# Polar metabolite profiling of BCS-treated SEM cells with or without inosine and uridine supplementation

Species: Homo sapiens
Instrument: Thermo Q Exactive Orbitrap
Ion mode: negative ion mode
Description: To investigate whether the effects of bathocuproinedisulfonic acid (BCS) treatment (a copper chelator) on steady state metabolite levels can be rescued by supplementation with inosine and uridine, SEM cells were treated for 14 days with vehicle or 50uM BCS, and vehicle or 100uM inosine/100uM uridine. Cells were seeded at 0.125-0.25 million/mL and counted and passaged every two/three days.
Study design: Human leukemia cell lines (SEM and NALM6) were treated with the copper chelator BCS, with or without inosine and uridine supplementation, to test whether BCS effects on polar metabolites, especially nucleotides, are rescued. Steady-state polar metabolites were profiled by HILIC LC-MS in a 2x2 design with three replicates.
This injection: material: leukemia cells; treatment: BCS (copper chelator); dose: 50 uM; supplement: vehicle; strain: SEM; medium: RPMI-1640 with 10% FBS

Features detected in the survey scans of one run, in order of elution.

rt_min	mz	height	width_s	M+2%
6.22	626.954	2.3e5	7	-
6.22	219.015	2.3e5	23	-
6.22	123.010	2.2e5	43	-
6.22	699.011	2.2e5	16	-
6.22	154.996	1.8e5	6	-
6.24	105.020	1.7e6	3	-
6.24	274.025	7.1e5	13	-
6.24	291.036	5.4e5	20	-
6.24	465.070	4.6e5	16	-
6.24	189.041	4.6e5	16	-
6.24	187.026	4.4e5	16	-
6.24	88.004	3.0e5	7	-
6.24	431.063	2.8e5	15	-
6.24	277.996	2.8e5	16	-
6.24	493.064	2.5e5	10	-
6.24	319.067	1.6e5	13	-
6.24	555.021	1.6e5	10	-
6.24	290.040	1.5e5	12	-
6.24	229.036	1.3e5	12	-
6.26	119.036	1.1e6	16	-
6.26	254.016	9.4e5	15	-
6.26	207.052	5.1e5	18	-
6.26	503.048	4.7e5	16	-
6.26	377.053	4.6e5	10	-
6.26	447.059	4.5e5	15	-
6.26	193.036	1.9e5	38	-
6.26	275.972	1.3e5	13	-
6.28	115.005	1.4e6	16	-
6.28	203.038	6.9e5	12	-
6.28	406.992	5.6e5	16	-
6.28	333.019	3.2e5	15	-
6.28	203.021	3.0e5	14	-
6.28	320.063	2.7e5	23	-
6.28	202.041	1.9e5	7	-
6.28	475.054	1.9e5	13	-
6.30	189.022	1.6e6	9	-
6.30	152.997	7.5e5	15	-
6.30	382.966	5.6e5	18	-
6.30	361.058	2.4e5	12	-
6.30	237.062	2.1e5	13	-
6.30	417.048	1.6e5	22	-
6.30	359.062	1.6e5	9	-
6.30	114.021	1.4e5	38	-
6.30	464.073	1.3e5	8	-
6.30	337.042	1.3e5	13	-
6.31	495.063	1.8e5	21	-
6.31	87.045	1.6e5	38	-
6.33	157.027	1.5e6	9	-
6.33	113.037	1.1e6	16	-
6.33	231.051	1.0e6	15	-
6.33	71.014	7.3e5	9	-
6.33	113.026	4.5e5	8	-
6.33	608.976	3.1e5	22	-
6.33	73.029	2.2e5	31	-
6.33	573.091	1.9e5	17	-
6.33	214.986	1.6e5	39	-
6.33	115.078	1.4e5	46	-
6.35	265.056	1.3e6	16	-
6.35	366.986	5.6e5	16	-
6.35	188.026	5.4e5	9	-
6.35	453.088	3.5e5	22	-
6.35	321.001	2.6e5	18	-
6.35	151.027	2.4e5	13	-
6.35	233.048	2.4e5	10	-
6.35	165.998	1.9e5	18	-
6.35	175.014	1.6e5	12	-
6.35	74.025	1.4e5	18	-
6.35	113.993	1.0e5	9	-
6.37	460.078	1.1e6	17	-
6.37	218.036	7.7e5	12	-
6.37	274.000	6.1e5	13	-
6.37	293.051	6.0e5	16	-
6.37	297.046	3.8e5	12	-
6.37	159.031	2.9e5	39	-
6.37	125.026	2.5e5	25	-
6.37	124.989	2.3e5	25	-
6.37	149.047	2.1e5	15	-
6.37	101.061	2.0e5	36	-
6.37	322.003	1.9e5	15	-
6.37	186.088	1.9e5	10	-
6.37	361.077	1.9e5	38	-
6.37	279.036	1.9e5	7	-
6.37	275.997	1.8e5	18	-
6.37	273.025	1.8e5	14	-
6.37	276.072	1.7e5	15	-
6.37	535.111	1.6e5	14	-
6.37	184.962	1.5e5	15	-
6.37	72.993	1.3e5	24	-
6.37	109.042	1.1e5	14	-
6.37	185.046	1.0e5	9	-
6.37	223.025	9.9e4	10	-
6.39	141.021	9.6e5	15	-
6.39	375.074	7.1e5	16	-
6.39	422.062	6.9e5	17	-
6.39	287.058	6.2e5	9	-
6.39	487.094	5.3e5	15	-
6.39	162.042	5.1e5	42	-
6.39	593.117	4.5e5	22	-
6.39	257.996	3.1e5	14	-
6.39	522.078	2.6e5	28	-
